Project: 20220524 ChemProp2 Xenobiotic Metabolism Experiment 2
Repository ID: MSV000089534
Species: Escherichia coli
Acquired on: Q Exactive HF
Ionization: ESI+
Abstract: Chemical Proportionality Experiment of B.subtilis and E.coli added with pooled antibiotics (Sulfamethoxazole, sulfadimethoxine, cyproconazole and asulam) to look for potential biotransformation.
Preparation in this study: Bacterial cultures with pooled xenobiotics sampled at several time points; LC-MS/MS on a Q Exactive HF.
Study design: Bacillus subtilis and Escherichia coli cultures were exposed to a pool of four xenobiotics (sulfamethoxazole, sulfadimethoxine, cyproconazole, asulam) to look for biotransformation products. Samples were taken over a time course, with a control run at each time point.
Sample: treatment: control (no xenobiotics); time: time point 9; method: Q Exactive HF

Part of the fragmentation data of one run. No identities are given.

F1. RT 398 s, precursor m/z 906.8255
strong (>30%): 90.9770 158.9642 226.9515
medium (5-30%): 329.9538 362.9264 430.9120 793.2660
weak (<5%): 101.9533 115.9538 122.0164 269.9184

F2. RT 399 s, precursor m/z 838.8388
strong (>30%): 90.9769 158.9640 217.9869 226.9512
medium (5-30%): 230.1106 248.9962 303.3409 362.9254

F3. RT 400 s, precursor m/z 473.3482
strong (>30%): 249.0685 305.1288 361.1919 473.3439
medium (5-30%): 57.0705 64.9781 90.9769 99.0984 108.0828 417.2537

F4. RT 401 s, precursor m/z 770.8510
strong (>30%): 90.9771 158.9641 226.9514
medium (5-30%): 221.0669 221.0924 362.9252
weak (<5%): 102.9946 115.9025 239.0715 294.9343 303.3397

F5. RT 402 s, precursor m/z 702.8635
strong (>30%): 90.9771 158.9641 226.9515
medium (5-30%): 226.9264 362.9248
weak (<5%): 62.8953 89.8984 191.0556 526.3253 633.4990

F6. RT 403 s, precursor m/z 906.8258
strong (>30%): 90.9773 158.9641 226.9512
medium (5-30%): 218.2239 218.2504 303.3259 362.9246 430.9109
weak (<5%): 479.2280 616.2482 878.1952

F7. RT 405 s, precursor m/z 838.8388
strong (>30%): 90.9771 158.9641 226.9516
medium (5-30%): 303.3271 362.9239
weak (<5%): 91.0650 164.9705 294.9385 430.9104

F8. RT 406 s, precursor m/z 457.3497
strong (>30%): 217.9355 457.3513
medium (5-30%): 159.1466 179.2036 184.8882 252.8776 303.3152 303.3496

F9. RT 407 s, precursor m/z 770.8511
strong (>30%): 90.9771 158.9639 226.9511
medium (5-30%): 362.9250
weak (<5%): 156.8971 179.0670 183.2154 303.3130 303.3445 530.7502

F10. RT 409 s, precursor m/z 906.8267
strong (>30%): 90.9771 158.9639 226.9512
medium (5-30%): 224.9202 294.9370 362.9254 430.9105
weak (<5%): 125.1335 193.2054 318.1958 674.9325

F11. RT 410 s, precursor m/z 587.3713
strong (>30%): 587.3698
medium (5-30%): 110.8726 168.8390 218.2324 218.2590 303.3126 303.3479

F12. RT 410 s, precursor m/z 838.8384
strong (>30%): 90.9772 158.9641 226.9514
medium (5-30%): 217.9872 303.3318 362.9268 430.9148
weak (<5%): 222.9511 294.9382 328.0472 579.1093 828.3661
